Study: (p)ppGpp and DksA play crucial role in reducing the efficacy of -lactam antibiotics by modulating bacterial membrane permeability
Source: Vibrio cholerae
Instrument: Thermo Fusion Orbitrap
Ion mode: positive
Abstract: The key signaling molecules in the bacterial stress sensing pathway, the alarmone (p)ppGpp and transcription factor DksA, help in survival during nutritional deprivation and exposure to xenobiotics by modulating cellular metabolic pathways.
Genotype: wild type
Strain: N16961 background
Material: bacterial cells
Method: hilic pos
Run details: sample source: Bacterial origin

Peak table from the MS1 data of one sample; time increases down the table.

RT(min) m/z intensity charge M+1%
20.98 182.1904 1.8e4 - -
21.01 212.1183 1.2e4 - -
21.01 721.3930 7.5e3 - -
21.01 179.0638 7.1e3 - -
21.04 212.1758 2.5e4 - -
21.04 570.4577 7.5e3 - -
21.04 99.0554 7.3e3 - -
21.07 228.8130 7.0e3 - -
21.07 309.2466 6.8e3 - -
21.07 674.4062 6.1e3 - -
21.10 450.6164 6.9e3 - -
21.10 361.9814 6.5e3 - -
21.13 206.1540 9.6e3 - -
21.16 192.1747 8.9e3 - -
21.16 680.3978 7.2e3 - -
21.16 606.4652 7.1e3 - -
21.16 157.1336 6.8e3 - -
21.19 155.1543 1.1e4 - -
21.19 567.5364 7.0e3 - -
21.19 407.6919 6.8e3 - -
21.19 139.0503 6.6e3 - -
21.21 308.2334 6.2e3 - -
21.24 367.7048 7.1e3 - -
21.24 191.1179 7.0e3 - -
21.24 717.3987 7.0e3 - -
21.24 330.9488 6.5e3 - -
21.24 436.6339 6.4e3 - -
21.24 155.1180 6.0e3 - -
21.27 146.0812 6.5e3 - -
21.27 316.7965 6.1e3 - -
21.27 822.6693 6.0e3 - -
21.27 104.0707 5.8e3 - -
21.30 246.1601 9.1e3 - -
21.30 115.0885 6.2e3 - -
21.30 557.5542 5.8e3 - -
21.33 464.6614 7.3e3 - -
21.33 232.1445 7.2e3 - -
21.33 226.1591 6.6e3 - -
21.36 434.3128 1.4e4 - -
21.36 198.1601 8.9e3 - -
21.36 390.7289 7.8e3 - -
21.36 368.2415 6.0e3 - -
21.36 329.1725 6.0e3 - -
21.39 192.1383 2.4e4 - -
21.39 766.3094 6.6e3 - -
21.42 663.4348 8.3e3 - -
21.42 994.0989 6.0e3 - -
21.42 532.5326 5.7e3 - -
21.45 207.1592 6.6e3 - -
21.45 583.5102 6.0e3 - -
21.45 512.5641 5.8e3 - -
21.48 524.5434 6.8e3 - -
21.48 286.2378 5.7e3 - -
21.51 178.1227 5.3e4 1 13
21.51 388.7315 8.1e3 - -
21.51 114.0663 7.2e3 - -
21.51 116.1071 5.9e3 - -
21.51 680.3977 5.8e3 - -
21.54 95.0605 6.8e3 - -
21.57 659.4401 6.6e3 - -
21.60 717.3986 5.9e3 - -
21.66 629.4898 7.7e3 - -
21.66 770.3035 5.7e3 - -
21.69 329.7646 8.2e3 - -
21.69 532.5325 6.5e3 - -
21.69 888.4156 5.8e3 - -
21.72 218.1540 6.7e3 - -
21.72 627.4924 6.2e3 - -
21.75 101.1075 1.2e4 - -
21.75 570.4577 7.0e3 - -
21.78 361.9814 5.7e3 - -
21.81 184.1445 5.4e4 - -
21.81 414.2153 2.0e4 - -
21.81 803.7368 5.9e3 - -
21.81 344.2658 5.8e3 - -
21.87 768.3067 6.8e3 - -
21.87 192.1747 6.0e3 - -
21.90 178.1339 1.8e4 - -
21.90 185.1478 7.9e3 - -
21.92 329.1726 7.0e3 - -
21.92 799.7427 7.0e3 - -
21.92 438.6314 6.1e3 - -
21.92 920.3634 6.1e3 - -
21.95 394.3469 5.7e3 - -
21.98 434.3126 1.1e4 - -
21.98 144.1213 9.2e3 - -
21.98 553.5595 8.7e3 - -
21.98 113.0711 6.6e3 - -
21.98 323.2987 6.3e3 - -
22.01 101.0962 7.0e3 - -
22.01 146.0813 6.6e3 - -
22.07 480.2805 7.8e3 - -
22.07 118.0652 6.0e3 - -
22.07 127.0867 5.8e3 - -
22.10 969.1748 7.2e3 - -
22.10 316.7965 6.6e3 - -
22.10 971.1719 6.6e3 - -
22.13 299.0541 8.0e3 - -
22.13 250.7790 5.9e3 - -
22.16 128.1435 2.8e4 - -
22.19 848.5536 5.9e3 - -
22.19 627.4924 5.7e3 - -
22.22 190.8232 9.4e3 - -
22.22 550.6287 6.2e3 - -
22.22 436.6341 6.2e3 - -
22.25 202.9693 5.8e3 - -
22.25 955.1981 5.8e3 - -
22.25 915.3364 5.8e3 - -
22.28 482.4053 6.0e3 - -
22.28 110.0601 5.7e3 - -
22.28 829.6218 5.7e3 - -
22.31 267.1720 5.9e3 - -
22.34 125.0710 6.4e3 - -
22.34 199.2057 5.7e3 - -
22.37 526.4315 6.2e3 - -
22.37 289.2374 6.0e3 - -
22.43 524.5436 6.4e3 - -
22.46 891.4489 6.1e3 - -
22.46 123.9408 5.7e3 - -
22.49 403.6972 7.2e3 - -
22.49 403.1107 6.4e3 - -
22.52 768.3068 6.6e3 - -
22.55 994.0988 7.3e3 - -
22.55 114.0663 7.0e3 - -
22.61 850.5510 6.1e3 - -
22.61 659.4400 6.0e3 - -
22.61 957.1951 5.9e3 - -
22.61 525.2810 5.7e3 - -
22.63 813.7197 6.8e3 - -
22.66 390.7288 6.1e3 - -
22.66 118.0653 6.1e3 - -
22.75 434.3126 8.6e3 - -
22.75 262.1802 5.9e3 - -
